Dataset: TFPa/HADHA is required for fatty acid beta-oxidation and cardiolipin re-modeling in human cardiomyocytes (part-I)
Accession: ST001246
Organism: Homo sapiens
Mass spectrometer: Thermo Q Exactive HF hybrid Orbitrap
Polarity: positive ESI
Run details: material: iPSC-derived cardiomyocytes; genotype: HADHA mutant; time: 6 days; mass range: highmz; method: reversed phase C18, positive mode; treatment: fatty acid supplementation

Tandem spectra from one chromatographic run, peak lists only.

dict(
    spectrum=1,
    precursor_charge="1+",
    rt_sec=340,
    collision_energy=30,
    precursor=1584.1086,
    MZ=np.array([1061.1172, 816.5508, 790.5319, 675.5278, 653.5505, 649.5173, 627.5367, 603.5300, 304.2194, 238.8859, 226.6945, 218.5402, 185.0755, 184.0733, 164.0078, 120.9662, 94.6199, 86.0965]),
    relInt=np.array([4, 15, 15, 5, 19, 6, 24, 7, 19, 4, 4, 3, 4, 100, 16, 15, 3, 14])
)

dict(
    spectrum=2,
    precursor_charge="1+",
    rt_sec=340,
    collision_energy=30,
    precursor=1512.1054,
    MZ=np.array([768.5561, 767.5646, 744.5881, 627.5339, 603.5342, 341.3055, 304.2209, 265.2532, 184.0733, 146.9815, 124.9997, 121.1009, 109.1010, 95.0855, 93.0697, 86.0964, 83.0854, 81.0700]),
    relInt=np.array([6, 6, 23, 55, 54, 11, 4, 4, 100, 3, 4, 5, 4, 8, 4, 9, 6, 7])
)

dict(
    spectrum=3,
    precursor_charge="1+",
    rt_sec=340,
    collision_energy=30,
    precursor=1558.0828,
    MZ=np.array([814.6196, 813.6180, 812.6196, 790.5274, 747.4931, 745.5890, 711.9330, 649.5128, 627.5312, 341.3055, 304.2084, 185.0767, 184.0733, 164.0078, 146.9812, 125.0001, 120.9660, 86.0964]),
    relInt=np.array([4, 3, 2, 10, 2, 3, 1, 5, 8, 2, 5, 10, 100, 3, 2, 7, 3, 15])
)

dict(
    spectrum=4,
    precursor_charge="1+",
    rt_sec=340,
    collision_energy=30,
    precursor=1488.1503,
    MZ=np.array([1488.1613, 744.5889, 720.5915, 603.5342, 184.0733, 125.0000, 95.0853, 86.0964, 81.0697]),
    relInt=np.array([5, 21, 3, 21, 100, 4, 1, 8, 1])
)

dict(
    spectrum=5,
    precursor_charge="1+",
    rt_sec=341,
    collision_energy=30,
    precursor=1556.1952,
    MZ=np.array([1556.1912, 812.6270, 788.5148, 766.5599, 744.5883, 304.2270, 198.0892, 184.0734, 146.9819, 124.9999, 98.9844, 86.0964, 71.0728]),
    relInt=np.array([4, 8, 1, 2, 7, 1, 2, 100, 2, 7, 1, 12, 2])
)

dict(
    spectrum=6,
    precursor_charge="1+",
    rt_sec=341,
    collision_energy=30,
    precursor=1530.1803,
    MZ=np.array([1530.1975, 786.6009, 744.5878, 304.2230, 184.0734, 124.9997, 86.0964]),
    relInt=np.array([5, 11, 8, 2, 100, 5, 9])
)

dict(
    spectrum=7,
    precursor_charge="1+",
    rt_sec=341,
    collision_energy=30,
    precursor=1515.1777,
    MZ=np.array([1515.1779, 795.6136, 771.6025, 770.5967, 745.5947, 744.5854, 721.5903, 720.5922, 710.4941, 304.2218, 185.0767, 184.0734, 124.9999, 86.0965]),
    relInt=np.array([4, 2, 4, 4, 3, 4, 3, 5, 1, 3, 6, 100, 5, 9])
)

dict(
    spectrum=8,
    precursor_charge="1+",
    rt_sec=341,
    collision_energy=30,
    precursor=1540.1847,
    MZ=np.array([1540.1831, 796.6240, 795.6055, 788.5128, 766.5566, 744.5833, 711.9999, 304.2066, 185.0762, 184.0734, 146.9818, 124.9995, 86.0963]),
    relInt=np.array([5, 8, 1, 2, 1, 5, 1, 5, 5, 100, 2, 7, 12])
)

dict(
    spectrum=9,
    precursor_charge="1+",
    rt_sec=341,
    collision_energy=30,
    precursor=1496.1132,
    MZ=np.array([937.5397, 827.5283, 744.5922, 711.5960, 711.4672, 651.7766, 603.5349, 389.3042, 364.2606, 363.2888, 304.2262, 184.0734, 146.9811, 124.9999, 109.1014, 95.0851, 86.0963, 81.0699]),
    relInt=np.array([2, 2, 13, 2, 3, 2, 33, 14, 3, 3, 7, 100, 2, 4, 2, 3, 8, 3])
)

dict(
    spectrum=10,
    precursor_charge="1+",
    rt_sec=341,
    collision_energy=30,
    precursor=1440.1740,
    MZ=np.array([1440.1797, 720.5920, 304.2055, 198.0884, 184.0734, 124.9999, 104.1071, 86.0965]),
    relInt=np.array([8, 21, 4, 1, 100, 4, 1, 11])
)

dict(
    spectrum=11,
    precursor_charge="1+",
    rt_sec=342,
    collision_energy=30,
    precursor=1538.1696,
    MZ=np.array([1538.1497, 794.6062, 744.5909, 653.5468, 603.5332, 304.2221, 184.0733, 146.9818, 124.9999, 86.0964]),
    relInt=np.array([3, 9, 5, 3, 1, 3, 100, 1, 5, 11])
)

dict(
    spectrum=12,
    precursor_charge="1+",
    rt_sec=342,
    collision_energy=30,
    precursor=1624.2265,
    MZ=np.array([1624.2396, 812.6147, 304.2101, 184.0734, 125.0000, 104.1066, 86.0964]),
    relInt=np.array([5, 16, 3, 100, 7, 2, 11])
)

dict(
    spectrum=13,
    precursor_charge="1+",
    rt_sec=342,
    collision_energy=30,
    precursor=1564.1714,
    MZ=np.array([812.6262, 794.5984, 304.2126, 184.0734, 146.9818, 124.9999, 86.0966]),
    relInt=np.array([11, 1, 4, 100, 1, 5, 9])
)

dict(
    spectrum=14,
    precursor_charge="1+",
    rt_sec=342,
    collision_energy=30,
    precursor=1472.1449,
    MZ=np.array([1165.9014, 998.8203, 720.5884, 605.5443, 604.5391, 604.0505, 603.5363, 304.2271, 184.0734, 160.8228, 126.0960, 86.0966]),
    relInt=np.array([1, 1, 28, 1, 2, 1, 2, 4, 100, 1, 1, 7])
)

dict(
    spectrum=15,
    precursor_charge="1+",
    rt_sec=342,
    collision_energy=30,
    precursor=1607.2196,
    MZ=np.array([1607.2147, 813.6161, 812.6184, 795.6100, 794.6017, 710.5298, 304.2307, 304.1948, 185.0768, 184.0734, 124.9998, 104.1068, 86.0964]),
    relInt=np.array([6, 6, 6, 6, 4, 1, 1, 3, 5, 100, 7, 1, 12])
)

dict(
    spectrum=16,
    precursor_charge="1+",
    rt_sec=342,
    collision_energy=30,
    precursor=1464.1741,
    MZ=np.array([1464.1703, 744.5883, 720.5905, 304.1993, 184.0733, 125.0001, 86.0965]),
    relInt=np.array([8, 7, 20, 2, 100, 4, 8])
)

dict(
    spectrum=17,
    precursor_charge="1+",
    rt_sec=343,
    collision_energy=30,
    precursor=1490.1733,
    MZ=np.array([1490.1840, 770.6030, 746.6039, 744.5851, 720.5897, 604.5349, 603.5331, 304.2288, 185.0770, 184.0733, 124.9997, 104.1067, 86.0964]),
    relInt=np.array([4, 2, 6, 2, 4, 3, 2, 1, 2, 100, 5, 1, 8])
)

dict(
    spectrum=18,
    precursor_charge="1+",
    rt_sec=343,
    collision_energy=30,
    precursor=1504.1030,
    MZ=np.array([760.5800, 752.5474, 744.5966, 611.5390, 389.3046, 364.2608, 304.1943, 266.2841, 184.0734, 121.1008, 109.1011, 107.0855, 95.0855, 93.0699, 91.0544, 86.0965, 81.0697, 79.0542]),
    relInt=np.array([9, 7, 5, 12, 100, 37, 6, 7, 62, 6, 6, 4, 12, 9, 7, 7, 13, 8])
)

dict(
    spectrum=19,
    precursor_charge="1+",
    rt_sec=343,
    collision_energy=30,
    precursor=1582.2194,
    MZ=np.array([1582.1998, 812.6168, 770.6014, 304.2185, 184.0733, 146.9818, 125.0000, 86.0965]),
    relInt=np.array([5, 10, 7, 4, 100, 1, 6, 10])
)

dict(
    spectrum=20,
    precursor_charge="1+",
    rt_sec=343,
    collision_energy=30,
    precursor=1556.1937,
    MZ=np.array([1556.1924, 812.6161, 744.5894, 304.1991, 184.0734, 124.9995, 86.0965]),
    relInt=np.array([5, 15, 7, 2, 100, 5, 11])
)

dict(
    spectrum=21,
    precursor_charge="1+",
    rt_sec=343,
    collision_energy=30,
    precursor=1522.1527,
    MZ=np.array([796.5534, 775.6049, 770.6078, 769.5839, 768.5880, 746.6047, 629.5521, 628.5319, 627.5359, 389.3061, 304.2003, 185.0773, 184.0734, 146.9822, 125.0002, 109.1011, 86.0966]),
    relInt=np.array([1, 1, 12, 1, 1, 4, 9, 3, 1, 6, 4, 5, 100, 2, 5, 1, 7])
)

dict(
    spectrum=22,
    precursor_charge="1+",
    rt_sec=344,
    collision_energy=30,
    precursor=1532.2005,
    MZ=np.array([1532.1943, 812.6146, 720.5902, 304.2062, 198.0889, 184.0734, 124.9998, 104.1068, 86.0964]),
    relInt=np.array([6, 6, 11, 2, 2, 100, 5, 1, 9])
)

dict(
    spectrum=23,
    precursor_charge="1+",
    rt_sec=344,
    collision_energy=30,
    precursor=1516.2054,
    MZ=np.array([1516.2086, 770.6083, 746.6069, 304.2131, 185.0775, 184.0734, 124.9997, 104.1070, 86.0964]),
    relInt=np.array([7, 6, 13, 3, 3, 100, 4, 1, 9])
)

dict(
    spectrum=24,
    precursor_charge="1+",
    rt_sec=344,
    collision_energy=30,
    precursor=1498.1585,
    MZ=np.array([746.6055, 605.5411, 604.5377, 603.5341, 390.3087, 389.3046, 304.1997, 185.0757, 184.0734, 124.9999, 95.0854, 86.0964]),
    relInt=np.array([19, 3, 7, 5, 3, 3, 2, 2, 100, 4, 2, 9])
)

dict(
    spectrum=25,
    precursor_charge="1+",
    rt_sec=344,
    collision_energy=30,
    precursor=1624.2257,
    MZ=np.array([813.6199, 812.6154, 304.2130, 198.0898, 185.0771, 184.0733, 124.9999, 86.0965]),
    relInt=np.array([10, 11, 2, 1, 5, 100, 5, 10])
)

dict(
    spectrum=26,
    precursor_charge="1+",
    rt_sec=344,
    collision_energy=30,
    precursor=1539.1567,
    MZ=np.array([813.6179, 812.6168, 304.2226, 185.0770, 184.0734, 125.0000, 86.0965]),
    relInt=np.array([9, 11, 3, 6, 100, 4, 8])
)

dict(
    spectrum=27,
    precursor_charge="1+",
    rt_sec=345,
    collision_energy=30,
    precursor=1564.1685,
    MZ=np.array([812.6166, 304.2104, 184.0734, 124.9999, 86.0965]),
    relInt=np.array([18, 2, 100, 5, 11])
)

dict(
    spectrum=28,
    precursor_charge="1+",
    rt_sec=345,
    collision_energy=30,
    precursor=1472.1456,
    MZ=np.array([746.6068, 720.5870, 712.8092, 604.5367, 603.5365, 304.2233, 184.0734, 125.0002, 104.1073, 86.0965]),
    relInt=np.array([16, 4, 1, 4, 1, 3, 100, 4, 1, 7])
)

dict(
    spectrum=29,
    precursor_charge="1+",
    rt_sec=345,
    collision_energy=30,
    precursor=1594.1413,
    MZ=np.array([712.6187, 658.5841, 657.5770, 612.5407, 611.5392, 390.3118, 389.3051, 364.2584, 363.2896, 304.2161, 266.2841, 184.0738, 121.1010, 95.0855, 93.0698, 91.0542, 81.0699, 79.0541]),
    relInt=np.array([5, 14, 15, 6, 6, 33, 100, 41, 14, 17, 15, 33, 12, 16, 18, 12, 19, 11])
)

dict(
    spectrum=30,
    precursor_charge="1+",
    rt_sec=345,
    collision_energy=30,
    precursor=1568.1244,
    MZ=np.array([726.5457, 657.5836, 585.5216, 364.2607, 363.2893, 304.2257, 304.1860, 266.2840, 185.0766, 184.0734, 124.9998, 121.1015, 97.1011, 95.0858, 93.0702, 91.0541, 86.0965, 81.0699]),
    relInt=np.array([6, 20, 5, 38, 70, 11, 5, 7, 6, 100, 5, 5, 5, 12, 12, 4, 12, 5])
)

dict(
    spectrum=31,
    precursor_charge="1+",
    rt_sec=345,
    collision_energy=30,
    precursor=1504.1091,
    MZ=np.array([752.5574, 611.5402, 390.2769, 389.3049, 364.2609, 363.2894, 279.2688, 266.2834, 184.0732, 135.1169, 121.1012, 109.1010, 107.0856, 95.0856, 93.0698, 91.0542, 81.0700, 79.0542]),
    relInt=np.array([8, 16, 12, 100, 39, 23, 6, 10, 18, 5, 10, 6, 8, 16, 11, 8, 17, 11])
)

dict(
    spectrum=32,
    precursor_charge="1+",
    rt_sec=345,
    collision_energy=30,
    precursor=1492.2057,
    MZ=np.array([1492.2028, 760.6164, 746.6056, 198.0892, 184.0733, 124.9997, 104.1066, 86.0965]),
    relInt=np.array([6, 1, 22, 2, 100, 5, 2, 9])
)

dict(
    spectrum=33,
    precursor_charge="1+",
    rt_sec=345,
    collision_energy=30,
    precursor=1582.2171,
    MZ=np.array([812.6165, 770.6079, 304.2174, 184.0733, 124.9999, 86.0965]),
    relInt=np.array([7, 7, 4, 100, 5, 13])
)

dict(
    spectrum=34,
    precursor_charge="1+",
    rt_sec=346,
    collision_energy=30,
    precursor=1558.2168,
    MZ=np.array([1558.2161, 812.6155, 746.6062, 198.0893, 184.0733, 124.9998, 104.1071, 86.0965]),
    relInt=np.array([8, 9, 15, 2, 100, 5, 1, 9])
)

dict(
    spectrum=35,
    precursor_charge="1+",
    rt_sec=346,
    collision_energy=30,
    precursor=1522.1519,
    MZ=np.array([796.5139, 770.6120, 769.5892, 768.5903, 746.5974, 712.8245, 710.5138, 709.5090, 629.5531, 603.5343, 389.3008, 363.2917, 304.2110, 184.0733, 125.0003, 95.0851, 86.0966, 81.0699]),
    relInt=np.array([5, 18, 3, 6, 6, 4, 2, 2, 13, 3, 3, 2, 9, 100, 3, 2, 10, 2])
)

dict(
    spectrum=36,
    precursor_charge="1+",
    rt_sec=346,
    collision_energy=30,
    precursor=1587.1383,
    MZ=np.array([835.6030, 834.5918, 652.5358, 651.5323, 604.5377, 603.5379, 422.3311, 340.2213, 304.2084, 202.6909, 185.0759, 184.0733, 157.3206, 146.9814, 129.7482, 125.0002, 86.0962, 81.0699]),
    relInt=np.array([20, 14, 5, 13, 21, 24, 4, 3, 18, 3, 6, 100, 3, 17, 3, 6, 20, 5])
)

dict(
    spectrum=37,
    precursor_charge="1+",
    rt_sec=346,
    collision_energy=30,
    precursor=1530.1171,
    MZ=np.array([1196.0632, 836.4014, 459.9460, 390.2776, 389.3051, 363.2881, 304.2348, 304.1978, 278.5009, 243.5529, 184.0734, 133.1011, 130.3136, 121.1012, 109.1013, 95.0858, 93.0699, 81.0699]),
    relInt=np.array([5, 6, 5, 23, 76, 12, 6, 21, 5, 5, 100, 6, 5, 6, 6, 7, 18, 11])
)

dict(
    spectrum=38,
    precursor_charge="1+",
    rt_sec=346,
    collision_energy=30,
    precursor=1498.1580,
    MZ=np.array([746.6059, 604.5377, 304.2245, 184.0734, 124.9995, 86.0965]),
    relInt=np.array([20, 2, 2, 100, 3, 6])
)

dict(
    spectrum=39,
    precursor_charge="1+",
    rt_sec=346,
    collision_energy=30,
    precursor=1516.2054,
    MZ=np.array([1516.2120, 770.6011, 746.6041, 184.0734, 124.9998, 86.0965]),
    relInt=np.array([5, 5, 11, 100, 6, 11])
)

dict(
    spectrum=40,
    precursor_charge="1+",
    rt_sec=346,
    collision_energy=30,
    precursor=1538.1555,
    MZ=np.array([813.6136, 812.6119, 411.6930, 304.1975, 272.8357, 264.8596, 185.0770, 184.0734, 137.5593, 124.9996, 103.6790, 86.7023, 86.0966, 85.8825, 78.4798, 76.7716]),
    relInt=np.array([8, 8, 2, 9, 2, 2, 4, 100, 2, 3, 2, 2, 9, 2, 2, 2])
)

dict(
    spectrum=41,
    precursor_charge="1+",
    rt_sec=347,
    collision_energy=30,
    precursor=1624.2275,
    MZ=np.array([1077.5708, 812.6153, 712.2518, 502.3673, 402.8180, 304.1957, 294.4821, 268.1024, 207.2502, 184.0734, 170.4677, 151.5619, 125.0001, 105.5877, 98.1126, 86.0967, 75.2482, 72.5947]),
    relInt=np.array([2, 21, 2, 2, 1, 5, 2, 1, 1, 100, 2, 2, 5, 1, 1, 8, 2, 1])
)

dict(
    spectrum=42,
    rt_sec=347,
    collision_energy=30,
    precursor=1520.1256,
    MZ=np.array([768.5881, 711.9958, 709.5164, 705.9367, 627.5334, 585.5253, 563.5307, 304.2125, 254.1562, 195.1138, 185.0762, 184.0734, 182.2178, 181.7233, 146.9817, 86.0963, 83.0853, 81.3192]),
    relInt=np.array([97, 9, 49, 5, 20, 8, 8, 24, 4, 4, 5, 100, 4, 4, 21, 21, 5, 4])
)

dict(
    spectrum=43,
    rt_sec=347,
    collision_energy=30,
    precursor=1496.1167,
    MZ=np.array([1138.8163, 770.6169, 744.5874, 629.5508, 603.5328, 444.5292, 363.2902, 304.2261, 185.0763, 184.0735, 109.1006, 95.0855, 86.0964, 83.0933, 79.0541, 72.0154]),
    relInt=np.array([3, 4, 5, 7, 37, 3, 7, 12, 6, 100, 3, 4, 6, 3, 4, 3])
)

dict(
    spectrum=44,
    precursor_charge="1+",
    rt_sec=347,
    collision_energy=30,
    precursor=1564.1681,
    MZ=np.array([838.6350, 812.6162, 572.7194, 304.2147, 267.8705, 184.0734, 124.9995, 124.1271, 108.1021, 86.0964]),
    relInt=np.array([1, 19, 1, 6, 1, 100, 7, 1, 1, 7])
)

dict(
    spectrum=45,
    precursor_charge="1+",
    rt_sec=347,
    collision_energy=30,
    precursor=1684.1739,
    MZ=np.array([713.1919, 713.0707, 657.5818, 341.3027, 304.2043, 235.3342, 184.0733, 143.7422, 109.1010, 97.4535, 97.1011, 95.0853, 93.0696, 81.0698, 73.0618, 71.0855]),
    relInt=np.array([4, 5, 100, 4, 18, 3, 3, 3, 4, 3, 3, 6, 5, 5, 3, 4])
)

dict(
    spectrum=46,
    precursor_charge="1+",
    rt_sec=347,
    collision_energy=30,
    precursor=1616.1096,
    MZ=np.array([1569.1700, 1565.5901, 1355.9141, 864.5649, 838.6234, 774.5368, 731.4966, 657.5718, 444.6930, 304.2289, 304.1909, 293.3438, 207.9984, 184.0736, 120.9656, 113.6522, 93.0941, 86.0961]),
    relInt=np.array([8, 7, 7, 46, 10, 36, 11, 8, 8, 15, 12, 8, 73, 100, 9, 7, 7, 8])
)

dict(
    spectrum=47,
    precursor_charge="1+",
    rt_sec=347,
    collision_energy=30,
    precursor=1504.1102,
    MZ=np.array([752.5531, 611.5375, 390.2775, 389.3043, 364.2621, 363.2894, 304.2101, 292.2994, 271.2418, 184.0734, 129.0543, 121.1013, 107.0855, 105.0703, 95.0855, 93.0700, 81.0698, 79.0543]),
    relInt=np.array([7, 24, 61, 33, 5, 100, 21, 5, 13, 14, 6, 15, 13, 7, 20, 22, 17, 15])
)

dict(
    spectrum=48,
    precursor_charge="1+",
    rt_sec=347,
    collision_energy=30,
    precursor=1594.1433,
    MZ=np.array([712.8326, 658.5856, 657.5777, 612.5397, 611.5392, 390.2751, 389.3059, 364.2927, 363.2897, 304.2271, 292.3006, 184.0738, 123.1170, 121.1012, 95.0856, 93.0701, 81.0700, 79.0544]),
    relInt=np.array([10, 10, 13, 10, 9, 48, 13, 34, 100, 21, 8, 31, 7, 10, 27, 31, 26, 10])
)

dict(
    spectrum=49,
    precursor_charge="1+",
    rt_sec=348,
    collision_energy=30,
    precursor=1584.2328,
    MZ=np.array([1513.3904, 839.6257, 838.6324, 747.6137, 746.6076, 710.6082, 304.2229, 304.1853, 185.0776, 184.0734, 124.9996, 86.0965]),
    relInt=np.array([1, 4, 2, 6, 6, 1, 4, 1, 7, 100, 5, 9])
)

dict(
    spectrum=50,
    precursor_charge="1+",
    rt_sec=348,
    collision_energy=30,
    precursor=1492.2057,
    MZ=np.array([1492.2174, 1149.3225, 746.6038, 304.1975, 271.0023, 184.0733, 124.9998, 86.0964, 71.0732]),
    relInt=np.array([7, 1, 18, 5, 1, 100, 4, 10, 1])
)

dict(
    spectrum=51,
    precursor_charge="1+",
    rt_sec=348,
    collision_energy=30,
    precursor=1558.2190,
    MZ=np.array([1558.2150, 812.6127, 746.6028, 672.1998, 399.8132, 381.9508, 305.6674, 304.2016, 279.5233, 198.0889, 188.4178, 184.0734, 157.6768, 125.0002, 104.1069, 86.0964]),
    relInt=np.array([9, 8, 15, 1, 1, 1, 1, 5, 1, 1, 1, 100, 1, 5, 2, 8])
)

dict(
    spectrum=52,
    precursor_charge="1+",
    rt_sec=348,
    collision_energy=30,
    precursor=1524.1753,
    MZ=np.array([1192.0712, 772.6149, 746.6046, 572.4595, 363.2911, 304.2361, 304.1960, 266.3581, 192.1851, 184.0735, 141.2565, 128.9019, 124.9989, 93.3784, 86.0964]),
    relInt=np.array([3, 10, 9, 2, 3, 5, 10, 2, 2, 100, 2, 2, 3, 2, 5])
)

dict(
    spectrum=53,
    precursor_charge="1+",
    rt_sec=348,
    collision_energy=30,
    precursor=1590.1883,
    MZ=np.array([1520.1881, 838.6244, 710.5992, 504.4972, 320.9995, 304.2260, 235.7419, 223.2966, 210.8825, 202.9659, 193.1045, 184.0733, 164.4729, 164.1364, 124.9999, 111.1022, 102.7397, 86.0963]),
    relInt=np.array([2, 17, 2, 2, 2, 4, 2, 2, 2, 2, 2, 100, 2, 2, 4, 2, 2, 10])
)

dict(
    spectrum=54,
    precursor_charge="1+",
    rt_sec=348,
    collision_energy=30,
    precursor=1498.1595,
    MZ=np.array([822.5463, 780.3776, 746.6096, 738.9157, 544.5589, 371.1330, 304.1961, 202.2142, 184.0734, 87.0028, 86.0964]),
    relInt=np.array([2, 1, 27, 2, 2, 2, 6, 1, 100, 1, 6])
)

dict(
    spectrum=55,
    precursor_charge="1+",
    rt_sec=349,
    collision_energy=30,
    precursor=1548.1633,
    MZ=np.array([1410.4095, 796.4976, 710.6025, 318.3549, 307.0329, 304.2359, 304.1958, 294.9122, 249.3733, 222.0116, 216.1376, 185.9890, 184.0734, 167.9792, 146.9815, 124.9994, 120.4651, 86.0961]),
    relInt=np.array([3, 33, 3, 3, 3, 6, 12, 3, 3, 3, 3, 3, 100, 5, 11, 3, 3, 11])
)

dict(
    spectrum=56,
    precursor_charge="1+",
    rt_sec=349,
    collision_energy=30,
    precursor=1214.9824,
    MZ=np.array([1046.2065, 789.0414, 710.2820, 689.2879, 534.5247, 516.5121, 504.5132, 304.1965, 282.2790, 270.2807, 264.2686, 252.2685, 184.0737]),
    relInt=np.array([1, 1, 2, 1, 43, 7, 2, 5, 14, 1, 100, 9, 2])
)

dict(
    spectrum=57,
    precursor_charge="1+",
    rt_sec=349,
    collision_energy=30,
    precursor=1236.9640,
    MZ=np.array([710.8167, 685.4357, 574.5170, 304.2017, 82.9036]),
    relInt=np.array([2, 100, 62, 7, 1])
)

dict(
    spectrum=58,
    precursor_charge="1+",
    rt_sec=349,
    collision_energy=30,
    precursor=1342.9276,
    MZ=np.array([978.7740, 663.4556, 643.7299, 607.3914, 551.3291, 495.2652, 439.2040, 418.0270, 308.9311, 304.2041, 161.8273]),
    relInt=np.array([5, 100, 5, 57, 67, 98, 35, 5, 5, 22, 5])
)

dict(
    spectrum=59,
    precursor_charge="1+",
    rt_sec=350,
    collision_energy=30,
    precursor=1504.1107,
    MZ=np.array([1363.2238, 712.7432, 491.3545, 390.2760, 365.2385, 363.2887, 304.2280, 297.7201, 287.5770, 259.4203, 184.0732, 129.0542, 95.0855, 86.4874, 82.7368, 81.0693, 73.9414, 72.5368]),
    relInt=np.array([17, 23, 17, 67, 16, 100, 55, 15, 15, 16, 26, 17, 15, 13, 14, 15, 13, 12])
)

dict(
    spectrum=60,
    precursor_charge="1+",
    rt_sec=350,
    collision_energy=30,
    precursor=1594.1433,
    MZ=np.array([1524.3950, 1275.5710, 925.7515, 711.6317, 390.2745, 363.2888, 304.2312, 304.1916, 288.6732, 204.7859, 204.6638, 184.0735, 182.4891, 158.8087, 145.8105, 131.1409, 121.5978, 101.2919]),
    relInt=np.array([17, 23, 24, 19, 27, 81, 37, 46, 19, 18, 16, 100, 16, 17, 17, 18, 21, 18])
)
